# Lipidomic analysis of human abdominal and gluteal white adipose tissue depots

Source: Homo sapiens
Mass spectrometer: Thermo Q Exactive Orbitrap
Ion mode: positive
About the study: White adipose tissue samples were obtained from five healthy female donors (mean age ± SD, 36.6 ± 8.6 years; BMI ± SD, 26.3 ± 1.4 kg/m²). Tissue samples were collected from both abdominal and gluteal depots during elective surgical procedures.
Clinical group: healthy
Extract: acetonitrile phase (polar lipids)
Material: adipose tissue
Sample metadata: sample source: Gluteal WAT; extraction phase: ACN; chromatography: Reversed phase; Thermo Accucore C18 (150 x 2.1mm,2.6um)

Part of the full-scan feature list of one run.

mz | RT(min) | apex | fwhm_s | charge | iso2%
855.7443 | 18.56 | 1.3e5 | 32 | 1 | -
954.8137 | 18.56 | 1.3e5 | 35 | 1 | -
896.7566 | 18.56 | 1.0e5 | 32 | - | -
948.7881 | 18.56 | 9.1e4 | 21 | - | -
918.8139 | 18.56 | 6.1e4 | 13 | - | -
306.2432 | 18.56 | 6.1e4 | 16 | - | -
345.2643 | 18.56 | 5.7e4 | 45 | - | -
766.6932 | 18.60 | 5.8e5 | 24 | 1 | -
771.6487 | 18.60 | 5.0e5 | 24 | 1 | 17
839.6537 | 18.60 | 1.8e5 | 24 | 1 | -
865.6699 | 18.60 | 1.6e5 | 32 | 1 | -
881.7609 | 18.60 | 1.3e5 | 51 | 1 | -
959.7692 | 18.60 | 1.3e5 | 48 | 1 | -
951.7426 | 18.60 | 9.9e4 | 37 | 1 | 86
821.7425 | 18.60 | 7.8e4 | 29 | - | -
684.6142 | 18.60 | 7.1e4 | 29 | - | -
252.0507 | 18.60 | 5.9e4 | 61 | - | -
269.1753 | 18.60 | 5.5e4 | 16 | - | -
427.2463 | 18.60 | 5.5e4 | 40 | - | -
956.8278 | 18.65 | 9.2e4 | 37 | - | -
340.9310 | 18.65 | 6.5e4 | 72 | - | -
923.7749 | 18.69 | 1.1e5 | 29 | - | -
745.6332 | 18.73 | 2.5e5 | 16 | 1 | -
371.3276 | 18.73 | 6.1e4 | 59 | - | -
875.7121 | 18.78 | 5.9e5 | 37 | 1 | 18
740.6777 | 18.78 | 2.9e5 | 19 | 1 | -
891.6859 | 18.78 | 1.3e5 | 32 | 1 | -
961.7840 | 18.78 | 8.7e4 | 48 | - | -
407.2842 | 18.78 | 5.8e4 | 35 | - | -
954.2757 | 18.82 | 3.0e5 | 11 | - | -
925.7280 | 18.82 | 1.3e5 | 45 | 1 | -
371.1020 | 18.82 | 7.1e4 | 48 | - | -
901.7278 | 18.91 | 5.9e5 | 19 | 1 | 20
917.7016 | 18.91 | 1.5e5 | 16 | - | -
883.7372 | 18.91 | 1.2e5 | 24 | - | -
878.7821 | 18.91 | 1.2e5 | 21 | - | -
541.4517 | 18.91 | 6.1e4 | 19 | - | -
712.6098 | 18.91 | 5.7e4 | 19 | - | -
306.2432 | 18.96 | 6.6e4 | 21 | - | -
255.1961 | 18.96 | 6.3e4 | 51 | - | -
724.6104 | 18.96 | 5.3e4 | 21 | - | -
754.6928 | 19.00 | 1.4e5 | 40 | - | -
426.8429 | 19.00 | 6.0e4 | 37 | - | -
319.2252 | 19.00 | 5.4e4 | 19 | - | -
623.3052 | 19.05 | 6.6e4 | 96 | - | -
832.2425 | 19.05 | 6.6e4 | 51 | - | -
453.3990 | 19.05 | 6.1e4 | 35 | - | -
363.2942 | 19.05 | 5.2e4 | 21 | - | -
858.7567 | 19.09 | 8.2e4 | 32 | - | -
762.8218 | 19.09 | 5.9e4 | 27 | - | -
356.3895 | 19.09 | 5.0e4 | 24 | - | -
252.2043 | 19.13 | 5.5e4 | 16 | - | -
1143.3719 | 19.18 | 3.5e5 | 13 | 1 | 70
1142.3712 | 19.18 | 2.8e5 | 13 | - | -
832.7409 | 19.18 | 1.4e5 | 43 | 1 | -
251.1643 | 19.18 | 5.9e4 | 35 | - | -
837.6950 | 19.22 | 1.4e5 | 40 | 1 | -
362.2908 | 19.22 | 6.5e4 | 235 | - | -
271.1898 | 19.22 | 5.8e4 | 24 | - | -
989.7854 | 19.31 | 2.4e5 | 11 | 2 | -
759.6487 | 19.31 | 1.3e5 | 43 | - | -
785.6646 | 19.40 | 2.9e5 | 35 | 1 | -
780.7089 | 19.40 | 2.9e5 | 37 | 1 | -
927.7434 | 19.40 | 1.9e5 | 21 | 1 | -
906.7754 | 19.40 | 7.3e4 | 24 | - | -
863.7113 | 19.40 | 5.5e4 | 13 | - | -
806.7249 | 19.44 | 2.9e5 | 37 | 1 | -
811.6809 | 19.44 | 2.2e5 | 40 | 1 | -
922.7884 | 19.44 | 1.7e5 | 21 | 1 | -
955.7589 | 19.44 | 8.5e4 | 13 | - | -
518.4069 | 19.44 | 7.2e4 | 109 | - | -
642.5332 | 19.44 | 6.3e4 | 19 | - | -
358.3686 | 19.44 | 6.0e4 | 106 | - | -
950.8038 | 19.49 | 9.1e4 | 48 | 1 | -
461.3283 | 19.49 | 8.3e4 | 147 | - | -
325.2378 | 19.49 | 6.6e4 | 115 | - | -
504.8594 | 19.49 | 5.9e4 | 13 | - | -
879.8203 | 19.49 | 5.5e4 | 19 | - | -
429.8444 | 19.49 | 5.5e4 | 37 | - | -
894.8099 | 19.49 | 5.4e4 | 16 | - | -
963.8003 | 19.53 | 1.2e5 | 29 | 1 | -
958.8434 | 19.53 | 1.0e5 | 35 | 1 | -
558.5105 | 19.53 | 7.2e4 | 93 | - | -
369.4292 | 19.53 | 6.2e4 | 43 | - | -
328.2571 | 19.53 | 6.2e4 | 40 | - | -
372.1669 | 19.53 | 6.0e4 | 69 | - | -
402.8252 | 19.53 | 5.4e4 | 27 | - | -
514.4108 | 19.53 | 5.0e4 | 19 | - | -
925.7909 | 19.58 | 1.0e5 | 19 | - | -
893.7005 | 19.62 | 4.6e5 | 37 | 1 | 27
841.6692 | 19.62 | 3.9e5 | 29 | 1 | -
816.5699 | 19.62 | 7.0e4 | 67 | - | -
269.1753 | 19.62 | 6.5e4 | 29 | - | -
637.4696 | 19.67 | 7.9e4 | 72 | - | -
571.4291 | 19.67 | 7.5e4 | 67 | - | -
665.4620 | 19.67 | 7.0e4 | 67 | - | -
627.5402 | 19.67 | 6.7e4 | 27 | - | -
683.6022 | 19.71 | 1.9e5 | 21 | 1 | -
938.7881 | 19.71 | 1.2e5 | 29 | - | -
724.6097 | 19.71 | 6.7e4 | 29 | - | -
